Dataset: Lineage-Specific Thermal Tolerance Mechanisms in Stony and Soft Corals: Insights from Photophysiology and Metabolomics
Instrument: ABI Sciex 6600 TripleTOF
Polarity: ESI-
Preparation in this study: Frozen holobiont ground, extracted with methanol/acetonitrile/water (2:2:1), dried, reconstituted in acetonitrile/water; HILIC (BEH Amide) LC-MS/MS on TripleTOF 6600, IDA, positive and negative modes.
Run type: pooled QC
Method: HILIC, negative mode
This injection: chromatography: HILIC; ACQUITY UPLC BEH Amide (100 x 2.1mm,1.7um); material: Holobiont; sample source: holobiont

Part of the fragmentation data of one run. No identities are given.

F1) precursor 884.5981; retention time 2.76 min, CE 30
{"mz": [884.6006, 834.6140, 832.6318, 832.6122, 832.5903, 832.5133, 814.6129], "y": [100, 35, 12, 38, 18, 18, 6]}

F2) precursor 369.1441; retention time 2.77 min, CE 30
{"mz": [208.1188, 167.0897, 155.0921, 112.0868, 105.0483, 41.9988, 41.0157], "y": [100, 3, 9, 13, 5, 20, 4]}

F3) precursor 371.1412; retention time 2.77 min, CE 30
{"mz": [317.0586, 275.0572, 275.0375, 208.1175, 155.0913, 112.0854, 105.0464, 41.9989], "y": [2, 7, 11, 100, 32, 7, 3, 16]}

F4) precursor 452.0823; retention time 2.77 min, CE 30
{"mz": [452.0785, 408.0891, 338.9996, 320.9877, 235.9738, 199.1069], "y": [100, 31, 17, 82, 9, 17]}

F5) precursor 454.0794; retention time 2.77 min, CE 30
{"mz": [454.0786, 410.0957, 344.0280, 322.9935, 322.9832, 249.9689, 237.9796, 237.9552, 221.9722, 197.0692, 197.0555, 155.1205, 143.1181, 114.0187], "y": [100, 13, 31, 15, 34, 13, 10, 3, 56, 7, 13, 8, 12, 7]}

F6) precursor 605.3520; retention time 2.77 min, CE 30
{"mz": [578.3523, 578.3234, 569.1962, 569.1788, 518.3267, 490.3275, 434.4984, 410.9900, 408.0309], "y": [59, 21, 9, 9, 13, 100, 12, 8, 16]}

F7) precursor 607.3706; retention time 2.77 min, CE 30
{"mz": [580.3773, 580.3594, 580.3365, 569.2044, 557.3300, 520.3287, 492.3726, 492.3546, 492.3322, 466.3017, 463.9970, 410.9843], "y": [100, 69, 60, 17, 11, 18, 10, 54, 75, 14, 17, 13]}

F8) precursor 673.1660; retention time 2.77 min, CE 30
{"mz": [637.2855, 637.2167, 637.1964, 637.1732, 637.1541, 637.1364, 623.4518, 601.3318, 593.2364, 593.1795, 593.1458, 561.1566, 534.1565, 533.1451], "y": [19, 8, 40, 100, 56, 45, 12, 12, 30, 26, 6, 35, 14, 11]}

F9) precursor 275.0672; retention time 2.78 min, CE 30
{"mz": [132.8883, 96.0121], "y": [100, 28]}

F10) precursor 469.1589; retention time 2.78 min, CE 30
{"mz": [464.3117, 379.1621, 347.1451, 196.0454, 130.0908], "y": [67, 100, 4, 16, 5]}

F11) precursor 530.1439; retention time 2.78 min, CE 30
{"mz": [494.2484, 494.2228, 480.3356, 480.3021, 280.0801, 255.2328, 244.0822, 224.0669, 198.0406, 156.0626, 148.0078], "y": [9, 26, 6, 100, 4, 43, 8, 3, 6, 2, 56]}

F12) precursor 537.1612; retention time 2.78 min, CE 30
{"mz": [501.2476, 433.1766, 406.1836, 379.1615, 301.1532, 301.1299], "y": [11, 38, 11, 100, 32, 16]}

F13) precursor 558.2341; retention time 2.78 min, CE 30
{"mz": [558.2402, 522.2542, 522.0967, 520.2466, 508.3668, 508.3380, 506.3091, 361.0475, 326.0263, 283.2638, 197.9584], "y": [2, 100, 3, 4, 4, 52, 2, 4, 2, 28, 4]}

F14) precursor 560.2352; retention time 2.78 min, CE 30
{"mz": [524.2681, 522.2837, 522.2571, 510.3447, 508.3442, 508.3244, 283.2661, 199.9502, 197.9605], "y": [100, 7, 34, 8, 21, 20, 24, 3, 9]}

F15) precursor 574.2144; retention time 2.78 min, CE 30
{"mz": [538.2573, 538.2357, 538.1219, 522.3469, 269.9615, 213.9409], "y": [47, 100, 4, 4, 12, 19]}

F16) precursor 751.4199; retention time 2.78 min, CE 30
{"mz": [715.5326, 715.4450, 715.4072, 713.4395], "y": [20, 100, 7, 11]}

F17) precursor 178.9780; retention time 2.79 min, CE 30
{"mz": [59.0145], "y": [100]}

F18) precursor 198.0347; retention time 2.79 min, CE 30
{"mz": [162.8387, 160.8349, 117.0717, 72.9439, 42.0040], "y": [100, 14, 61, 14, 7]}

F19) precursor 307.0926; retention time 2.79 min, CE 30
{"mz": [203.0867, 127.0114, 99.0200], "y": [52, 21, 100]}

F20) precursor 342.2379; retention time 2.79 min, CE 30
{"mz": [231.0443, 130.0880], "y": [33, 100]}

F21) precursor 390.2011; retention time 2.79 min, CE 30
{"mz": [354.2431, 304.1956, 255.2300, 193.9800], "y": [29, 82, 100, 44]}

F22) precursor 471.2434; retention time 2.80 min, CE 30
{"mz": [397.2001, 256.2376, 255.2300], "y": [100, 64, 64]}

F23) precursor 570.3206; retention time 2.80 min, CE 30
{"mz": [520.3708, 520.3232, 411.9832, 301.2200, 300.2618, 257.2168, 218.0948, 197.9737, 195.9757, 193.9786, 142.9695], "y": [52, 100, 15, 99, 7, 21, 25, 11, 8, 4, 2]}

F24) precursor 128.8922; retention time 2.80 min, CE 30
{"mz": [128.8918], "y": [100]}

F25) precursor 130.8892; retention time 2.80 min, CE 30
{"mz": [130.8882], "y": [100]}

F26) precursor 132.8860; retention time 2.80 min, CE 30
{"mz": [132.8857, 97.9315], "y": [100, 3]}

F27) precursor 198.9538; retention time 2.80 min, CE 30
{"mz": [42.9997], "y": [100]}

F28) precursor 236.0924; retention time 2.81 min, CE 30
{"mz": [103.0569], "y": [100]}

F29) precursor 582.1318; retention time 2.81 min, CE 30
{"mz": [582.1279, 527.2590, 508.3293, 495.1365, 408.1266, 206.9888, 173.0036, 158.0314, 129.9971, 129.0120, 127.0018, 124.0415, 120.0119, 101.0168], "y": [28, 97, 20, 26, 100, 21, 96, 98, 10, 61, 10, 96, 19, 12]}

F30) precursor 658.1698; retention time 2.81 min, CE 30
{"mz": [658.1694, 622.1959, 590.1865, 590.1674, 578.2072, 578.1791, 563.1445, 562.1792, 547.1700, 546.1733, 520.1985, 519.1700, 518.1662, 140.9730], "y": [100, 7, 3, 6, 9, 2, 1, 2, 4, 12, 3, 2, 2, 1]}

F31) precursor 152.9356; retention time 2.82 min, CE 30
{"mz": [78.9599], "y": [100]}

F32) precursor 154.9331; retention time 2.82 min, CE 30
{"mz": [76.9676, 59.0146], "y": [13, 100]}

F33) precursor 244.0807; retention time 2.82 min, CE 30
{"mz": [113.0184, 78.0399], "y": [100, 50]}

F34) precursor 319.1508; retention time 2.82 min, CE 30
{"mz": [257.9329, 176.9835, 163.0384, 41.9996], "y": [75, 21, 100, 30]}

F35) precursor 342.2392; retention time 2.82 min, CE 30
{"mz": [130.0844], "y": [100]}

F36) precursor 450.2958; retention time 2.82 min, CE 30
{"mz": [450.2933, 414.2020, 253.2553, 78.9628], "y": [100, 16, 6, 10]}

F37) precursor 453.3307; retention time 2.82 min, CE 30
{"mz": [145.0630, 125.0696], "y": [100, 58]}

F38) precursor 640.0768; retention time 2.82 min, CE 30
{"mz": [622.0591, 612.1069, 604.2874, 604.1494, 604.1102, 595.0709, 553.1142, 553.0947, 462.9860], "y": [71, 10, 40, 40, 75, 20, 29, 100, 35]}

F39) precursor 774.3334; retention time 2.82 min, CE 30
{"mz": [756.5438, 756.5125, 724.3353, 724.3015, 688.3795, 688.3543, 686.3730, 686.3480, 662.1562, 409.3057, 337.2330, 130.8876, 128.8931], "y": [20, 31, 43, 10, 39, 27, 100, 56, 24, 4, 7, 22, 4]}

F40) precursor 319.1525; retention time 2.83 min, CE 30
{"mz": [176.9939, 176.9845, 112.0875, 41.9992, 41.0144], "y": [41, 31, 49, 100, 20]}

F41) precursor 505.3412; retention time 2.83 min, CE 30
{"mz": [505.3385, 403.2753, 237.0673, 181.0456, 152.9925, 78.9563], "y": [100, 4, 2, 4, 6, 1]}

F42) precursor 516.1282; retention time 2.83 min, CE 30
{"mz": [466.3288, 464.3292, 464.2960, 301.9883, 250.9774, 248.9733, 230.0709, 230.0567, 193.9822, 187.0614, 148.0073, 142.9716, 140.9778], "y": [100, 4, 2, 4, 2, 5, 6, 2, 4, 4, 16, 5, 3]}

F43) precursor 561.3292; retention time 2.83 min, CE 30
{"mz": [534.3086, 525.2653, 523.2999, 523.2480, 515.2931, 515.2607, 511.3580, 509.3657, 509.3386, 509.3108, 508.3273, 436.2877, 436.2731, 156.0630], "y": [4, 10, 6, 17, 50, 6, 10, 6, 8, 6, 10, 100, 40, 4]}

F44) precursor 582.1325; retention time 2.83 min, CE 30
{"mz": [582.1360, 508.3516, 508.3178, 495.1320, 408.1204, 283.0795, 283.0649, 206.9937, 173.0035, 158.0292, 129.0118, 124.0407, 120.0104, 101.0176], "y": [19, 31, 9, 15, 100, 13, 7, 15, 87, 60, 59, 90, 7, 7]}

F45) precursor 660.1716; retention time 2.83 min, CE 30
{"mz": [660.1722, 658.5211, 624.2050, 624.1870, 622.2732, 622.1898, 592.1449, 590.1685, 580.2081, 578.1675, 548.1755, 548.1472, 546.1800, 518.1810], "y": [100, 10, 5, 5, 4, 15, 3, 13, 7, 3, 11, 4, 9, 3]}

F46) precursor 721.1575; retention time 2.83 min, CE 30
{"mz": [721.1569, 685.2286, 685.1802, 671.1666, 670.1639, 628.4315, 613.1943, 598.1614], "y": [14, 4, 100, 3, 7, 7, 6, 7]}

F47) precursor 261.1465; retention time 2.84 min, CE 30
{"mz": [139.0593, 138.0526, 111.0297, 110.0242, 68.0215], "y": [100, 50, 9, 89, 7]}

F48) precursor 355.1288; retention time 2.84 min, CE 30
{"mz": [208.1172, 142.9684, 140.9751, 125.9429, 112.0916, 106.9244, 87.9696, 41.9997], "y": [100, 46, 18, 13, 31, 16, 22, 15]}

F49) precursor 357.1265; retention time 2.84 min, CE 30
{"mz": [302.9267, 258.9200, 208.1261, 208.1149, 144.9694, 142.9796, 142.9628, 140.9743, 112.0857, 87.9734, 70.9415, 59.0162, 41.9994], "y": [27, 100, 67, 67, 94, 56, 56, 92, 66, 73, 52, 36, 70]}

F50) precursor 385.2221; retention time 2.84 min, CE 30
{"mz": [210.0507, 156.0727, 124.0399, 113.0624, 112.0159, 59.0148], "y": [100, 10, 26, 33, 32, 18]}

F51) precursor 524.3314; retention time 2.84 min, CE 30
{"mz": [474.3571, 474.3158, 464.3202, 255.2306, 73.0292], "y": [100, 10, 10, 55, 12]}

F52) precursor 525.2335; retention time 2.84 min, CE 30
{"mz": [475.3549, 465.3270, 365.1526, 301.1392, 274.1199], "y": [38, 100, 89, 60, 96]}

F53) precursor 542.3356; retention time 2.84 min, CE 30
{"mz": [492.3896, 492.3400, 354.9790, 195.9845], "y": [6, 100, 7, 7]}

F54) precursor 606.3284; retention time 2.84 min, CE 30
{"mz": [556.3950, 556.3410, 520.3315, 409.9988, 331.2611, 329.2522, 142.9678, 140.9750], "y": [12, 96, 29, 16, 100, 5, 3, 14]}

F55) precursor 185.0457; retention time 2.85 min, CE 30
{"mz": [141.9779, 61.9901], "y": [38, 100]}

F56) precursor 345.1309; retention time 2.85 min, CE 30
{"mz": [159.0336, 149.0387, 139.0248], "y": [15, 89, 100]}

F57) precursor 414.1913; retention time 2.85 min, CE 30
{"mz": [207.1378, 197.9785, 189.1288, 162.0527], "y": [51, 100, 49, 15]}

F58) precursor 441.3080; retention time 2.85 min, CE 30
{"mz": [441.3100, 436.2936, 397.3301, 284.2346, 194.1168, 129.0940, 116.0721], "y": [100, 11, 27, 34, 19, 15, 11]}

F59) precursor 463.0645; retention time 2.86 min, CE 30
{"mz": [419.0686, 373.0377, 301.9801, 293.0730, 250.9806, 197.9692, 196.0404, 195.9760, 193.9745, 144.9731, 142.9709, 140.9731, 125.9437, 87.9758], "y": [34, 19, 52, 23, 21, 42, 33, 100, 39, 24, 46, 39, 26, 33]}

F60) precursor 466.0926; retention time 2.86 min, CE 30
{"mz": [430.2604, 430.0138, 400.2544, 368.2544, 305.9825, 279.0900, 275.0431, 254.9868, 248.9824, 196.0381, 195.9742, 168.0168, 140.0191, 94.0314], "y": [100, 9, 55, 32, 12, 38, 11, 11, 9, 8, 10, 7, 15, 11]}

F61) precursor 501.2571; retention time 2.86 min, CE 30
{"mz": [501.2552, 457.2371, 411.1817, 383.1897, 339.2133, 327.2462, 304.2422, 236.0733, 195.9659, 195.1142, 173.0470, 127.0177], "y": [33, 100, 10, 48, 36, 9, 26, 8, 21, 7, 26, 17]}

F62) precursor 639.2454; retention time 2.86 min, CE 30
{"mz": [639.3098, 639.2516, 639.1819], "y": [5, 100, 2]}

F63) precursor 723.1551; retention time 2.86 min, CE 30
{"mz": [723.1597, 687.2064, 687.1726, 685.1978, 685.1727, 437.1860], "y": [7, 10, 100, 48, 79, 22]}

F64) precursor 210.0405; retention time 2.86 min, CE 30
{"mz": [74.0253], "y": [100]}

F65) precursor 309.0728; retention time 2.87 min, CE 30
{"mz": [213.0889, 199.0721, 197.0931, 188.0367, 169.1007, 162.0585, 155.0832, 153.1018, 147.0317, 144.0432, 141.0998, 135.0937, 130.0854, 127.0137], "y": [82, 29, 72, 14, 100, 61, 13, 70, 41, 57, 12, 53, 25, 29]}

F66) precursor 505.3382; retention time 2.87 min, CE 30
{"mz": [505.3426, 503.7420, 469.2910, 421.2758, 403.2562, 401.1420, 267.2718, 181.0475, 181.0343, 152.9981], "y": [100, 3, 1, 1, 6, 3, 9, 1, 1, 3]}

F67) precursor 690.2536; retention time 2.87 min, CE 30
{"mz": [654.2791, 654.1606, 640.2769, 604.2921, 505.3372, 128.8900, 120.0089], "y": [5, 3, 13, 100, 10, 21, 3]}

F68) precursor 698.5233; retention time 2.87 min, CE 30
{"mz": [698.5275, 78.9587], "y": [100, 1]}

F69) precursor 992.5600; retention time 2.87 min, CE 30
{"mz": [992.5626, 956.4976], "y": [100, 1]}

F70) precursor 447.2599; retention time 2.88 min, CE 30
{"mz": [447.2625, 411.0510, 175.0131, 171.9753, 129.1028], "y": [96, 100, 20, 10, 43]}

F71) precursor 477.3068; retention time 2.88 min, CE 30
{"mz": [477.3098, 441.3284, 441.3032, 441.1813, 375.2351, 375.2215, 239.2395, 181.0391, 152.9953, 129.1036, 78.9575], "y": [100, 16, 18, 5, 3, 13, 9, 7, 13, 4, 1]}

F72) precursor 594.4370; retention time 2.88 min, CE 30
{"mz": [458.9866, 328.4711, 195.9777], "y": [100, 51, 13]}

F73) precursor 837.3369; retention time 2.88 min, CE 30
{"mz": [552.0048, 546.3403, 533.6521], "y": [100, 25, 25]}

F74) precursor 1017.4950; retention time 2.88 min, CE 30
{"mz": [1017.5075, 981.5126, 921.5129, 732.0022, 696.6631, 694.6885], "y": [100, 4, 20, 2, 6, 4]}

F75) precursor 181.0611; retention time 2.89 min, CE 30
{"mz": [41.9985], "y": [100]}

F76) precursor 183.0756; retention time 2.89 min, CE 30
{"mz": [68.9937], "y": [100]}

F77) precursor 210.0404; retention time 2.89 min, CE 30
{"mz": [56.0142], "y": [100]}

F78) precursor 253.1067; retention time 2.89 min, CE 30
{"mz": [198.9657, 198.9569, 161.0219], "y": [30, 100, 27]}

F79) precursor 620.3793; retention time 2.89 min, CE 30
{"mz": [546.3467, 327.2323, 283.2409, 236.1116, 229.1925, 218.1038, 59.0143], "y": [60, 100, 18, 3, 3, 5, 2]}

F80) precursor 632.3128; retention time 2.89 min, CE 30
{"mz": [596.3482, 546.3430, 501.2840, 327.2333, 283.2432], "y": [3, 100, 4, 41, 6]}

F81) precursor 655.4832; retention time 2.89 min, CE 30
{"mz": [655.4813, 605.2852, 546.3495, 546.3353, 140.0081, 92.9270], "y": [100, 5, 2, 9, 3, 7]}

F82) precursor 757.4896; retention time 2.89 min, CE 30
{"mz": [757.4834, 755.4455, 719.4910, 719.4119, 616.4891, 616.4727, 616.4462, 614.4593], "y": [26, 30, 7, 7, 17, 24, 7, 100]}

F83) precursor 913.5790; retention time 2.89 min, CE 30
{"mz": [913.6589, 913.5959, 913.5287], "y": [10, 100, 5]}

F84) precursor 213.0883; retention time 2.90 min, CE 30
{"mz": [159.0371], "y": [100]}

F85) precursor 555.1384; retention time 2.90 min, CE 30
{"mz": [505.3321, 503.3690, 481.3080, 280.2363, 269.0772, 242.0869, 242.0645, 152.0328, 148.0063, 143.0364, 143.0318, 142.0540, 99.0463], "y": [52, 29, 23, 4, 100, 20, 44, 13, 55, 6, 12, 6, 5]}

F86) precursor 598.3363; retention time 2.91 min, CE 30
{"mz": [548.3524, 546.3444, 501.2859, 329.2450, 328.2359, 327.2341, 283.2442, 236.1160, 218.1039], "y": [22, 68, 3, 15, 8, 100, 31, 3, 11]}

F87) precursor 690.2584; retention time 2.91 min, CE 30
{"mz": [654.2721, 640.2640, 604.2924, 548.3500, 546.3478, 465.3716, 329.2480, 327.2352, 283.2441, 128.8917], "y": [2, 7, 100, 6, 6, 2, 4, 14, 7, 26]}

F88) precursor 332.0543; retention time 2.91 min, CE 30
{"mz": [259.9235, 257.9432, 257.9240, 239.0354, 57.9762], "y": [100, 44, 11, 21, 5]}

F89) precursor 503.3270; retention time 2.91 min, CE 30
{"mz": [503.3242, 467.2847, 401.2461, 306.2452, 265.2486, 152.9952], "y": [100, 4, 2, 2, 4, 8]}

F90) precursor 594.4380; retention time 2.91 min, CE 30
{"mz": [524.2570, 520.3380, 520.3140, 301.2180, 59.0167], "y": [47, 46, 31, 100, 39]}

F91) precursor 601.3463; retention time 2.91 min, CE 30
{"mz": [563.3080, 563.2787, 551.3937, 549.3815, 549.3542, 548.3658, 527.3123, 504.3029, 332.2561, 330.2476, 329.2389, 328.2321, 285.2588, 283.2560], "y": [12, 100, 56, 19, 80, 31, 12, 24, 14, 98, 45, 50, 18, 13]}
